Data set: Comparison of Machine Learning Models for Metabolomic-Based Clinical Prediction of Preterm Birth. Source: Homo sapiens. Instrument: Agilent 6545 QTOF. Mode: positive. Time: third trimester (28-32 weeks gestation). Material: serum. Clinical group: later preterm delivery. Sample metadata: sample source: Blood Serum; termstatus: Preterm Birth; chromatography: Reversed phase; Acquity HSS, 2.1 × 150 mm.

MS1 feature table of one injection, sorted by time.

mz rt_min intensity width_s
285.118 3.59 1.4e3 3
103.089 3.60 3.6e3 3
121.088 3.60 2.0e3 3
273.156 3.60 1.4e3 3
96.520 3.60 1.2e3 5
195.149 3.60 8.3e2 4
103.590 3.60 5.5e2 2
448.240 3.60 1.6e3 9
410.227 3.60 1.4e3 6
168.100 3.60 1.1e3 6
165.138 3.60 9.6e2 3
126.091 3.60 9.2e2 3
148.112 3.60 8.7e2 4
94.017 3.60 6.0e2 3
130.086 3.60 5.8e2 5
180.063 3.60 5.4e2 5
418.228 3.61 3.2e3 8
312.115 3.61 2.3e3 5
184.169 3.61 2.1e3 3
245.099 3.61 1.6e3 7
128.107 3.61 7.7e2 4
211.057 3.61 5.3e2 4
319.162 3.61 2.9e3 10
158.118 3.61 2.0e3 3
200.128 3.61 1.3e3 4
199.058 3.61 1.3e3 5
186.149 3.61 5.9e2 3
154.084 3.62 2.4e3 4
132.102 3.62 2.3e3 4
182.080 3.62 1.9e3 5
543.283 3.62 1.9e3 5
275.136 3.62 1.5e3 7
271.165 3.62 1.0e3 3
693.366 3.62 7.4e2 9
225.073 3.62 2.0e3 4
180.100 3.62 1.2e3 6
216.123 3.62 6.8e2 5
263.080 3.62 6.1e2 5
545.293 3.63 4.2e3 5
219.110 3.63 3.1e3 3
478.251 3.63 2.9e3 4
617.314 3.63 1.8e3 10
259.151 3.63 1.3e3 3
90.507 3.63 1.2e3 73
174.091 3.63 1.1e3 3
194.079 3.63 6.1e2 7
221.078 3.63 3.1e3 5
515.282 3.63 1.0e3 3
374.203 3.63 5.8e2 3
653.361 3.64 6.2e2 3
624.371 3.64 5.8e2 4
177.051 3.64 5.5e2 6
227.124 3.64 8.4e2 3
316.210 3.64 5.1e2 4
215.089 3.65 2.1e3 4
189.123 3.65 2.0e3 3
437.225 3.65 1.3e3 3
467.176 3.65 6.0e2 3
556.309 3.66 8.0e2 4
106.041 3.66 7.7e2 7
102.091 3.67 4.1e3 4
413.215 3.67 2.8e3 4
198.083 3.67 2.5e3 3
249.157 3.67 1.9e3 2
227.175 3.67 1.8e3 2
117.549 3.67 1.5e3 3
97.036 3.67 1.4e3 3
357.212 3.67 6.0e2 3
234.110 3.68 3.2e3 3
198.044 3.68 1.2e3 3
171.099 3.68 1.2e3 3
219.083 3.68 9.7e2 2
253.104 3.69 1.6e3 4
197.115 3.69 1.4e3 3
197.127 3.69 8.8e2 2
250.068 3.69 6.1e2 13
303.140 3.69 1.5e3 14
531.313 3.69 1.1e3 2
158.096 3.69 8.1e2 4
172.097 3.69 7.9e2 3
255.170 3.70 3.9e3 3
184.097 3.70 1.2e3 3
272.185 3.70 1.0e3 3
344.157 3.70 1.0e3 3
282.845 3.70 6.6e2 5
287.662 3.71 2.4e3 5
223.142 3.71 1.3e3 4
181.061 3.71 5.2e2 3
384.117 3.72 8.8e2 4
112.075 3.72 8.0e2 3
217.098 3.73 3.2e3 3
136.046 3.73 2.1e3 4
99.028 3.73 9.7e2 4
573.313 3.73 9.6e2 5
185.114 3.73 9.1e2 4
122.545 3.73 5.7e2 3
107.048 3.73 5.1e2 4
122.044 3.73 4.0e3 4
163.073 3.73 3.7e3 4
142.054 3.73 3.6e3 3
230.106 3.73 3.3e3 2
160.064 3.73 3.1e3 3
130.030 3.73 2.0e3 4
206.088 3.73 1.8e3 3
151.059 3.73 1.2e3 3
99.080 3.73 1.1e3 4
127.041 3.73 8.7e2 4
131.551 3.73 7.7e2 4
203.066 3.73 6.9e2 4
188.564 3.73 6.6e2 2
241.015 3.73 5.8e2 4
365.125 3.73 5.7e2 2
281.174 3.73 5.2e2 2
110.536 3.74 3.6e3 4
180.578 3.74 3.5e3 3
90.022 3.74 1.7e3 4
242.033 3.74 7.8e2 3
114.055 3.74 7.5e2 5
142.555 3.74 7.1e2 3
249.071 3.74 7.0e2 4
111.037 3.74 6.6e2 3
171.065 3.74 5.1e2 5
200.164 3.74 2.9e3 3
102.032 3.74 1.3e3 4
335.157 3.74 9.1e2 4
169.086 3.74 8.0e2 8
192.072 3.74 5.3e2 3
193.094 3.75 1.2e3 4
226.112 3.76 1.0e3 9
653.361 3.76 8.5e2 4
185.052 3.76 6.1e2 4
252.133 3.77 2.0e3 3
249.157 3.77 1.1e3 3
365.176 3.77 7.8e2 6
243.083 3.77 5.7e2 3
159.112 3.77 3.1e3 3
245.099 3.77 1.8e3 3
352.221 3.77 8.1e2 3
207.063 3.77 8.0e2 17
330.178 3.78 1.8e3 3
335.102 3.78 3.5e3 3
297.153 3.78 2.9e3 3
168.055 3.78 2.2e3 4
140.107 3.78 2.0e3 3
269.137 3.78 5.4e2 5
343.031 3.79 3.6e3 3
155.107 3.79 1.4e3 3
239.139 3.79 1.1e3 6
190.084 3.79 2.9e3 3
185.079 3.80 1.4e3 4
244.154 3.80 2.2e3 3
388.183 3.80 8.2e2 5
392.072 3.81 1.7e3 3
414.054 3.81 1.6e3 3
168.100 3.81 9.1e2 4
259.115 3.82 1.1e3 4
432.209 3.82 7.3e2 3
335.066 3.82 6.4e2 4
171.113 3.82 3.5e3 3
221.078 3.82 2.8e3 3
197.078 3.82 2.5e3 8
193.084 3.82 2.3e3 5
144.102 3.82 1.8e3 3
205.084 3.82 1.7e3 4
125.107 3.82 1.4e3 3
448.240 3.82 1.3e3 6
267.120 3.82 1.1e3 9
617.314 3.82 9.7e2 6
174.057 3.82 9.0e2 4
556.309 3.82 8.7e2 7
283.114 3.82 8.3e2 6
156.102 3.82 7.2e2 4
313.085 3.82 5.6e2 3
229.104 3.83 4.1e3 4
178.084 3.83 3.9e3 3
315.148 3.83 1.9e3 3
158.154 3.83 1.4e3 3
464.236 3.83 1.4e3 4
230.139 3.83 1.0e3 3
139.075 3.83 7.8e2 5
472.218 3.83 7.3e2 3
128.951 3.83 5.5e2 123
295.130 3.83 1.7e3 4
197.128 3.83 1.1e3 4
501.267 3.83 7.3e2 9
123.116 3.83 6.1e2 6
111.080 3.84 1.1e3 6
236.090 3.84 6.0e2 6
334.689 3.84 8.3e2 3
291.132 3.84 7.3e2 4
240.121 3.84 7.1e2 5
248.127 3.84 5.6e2 3
269.126 3.85 4.1e3 3
294.133 3.85 3.8e3 5
243.120 3.85 2.5e3 8
188.070 3.85 1.8e3 4
160.053 3.85 1.1e3 4
169.133 3.85 8.2e2 4
243.083 3.85 6.7e2 6
181.084 3.85 3.6e3 7
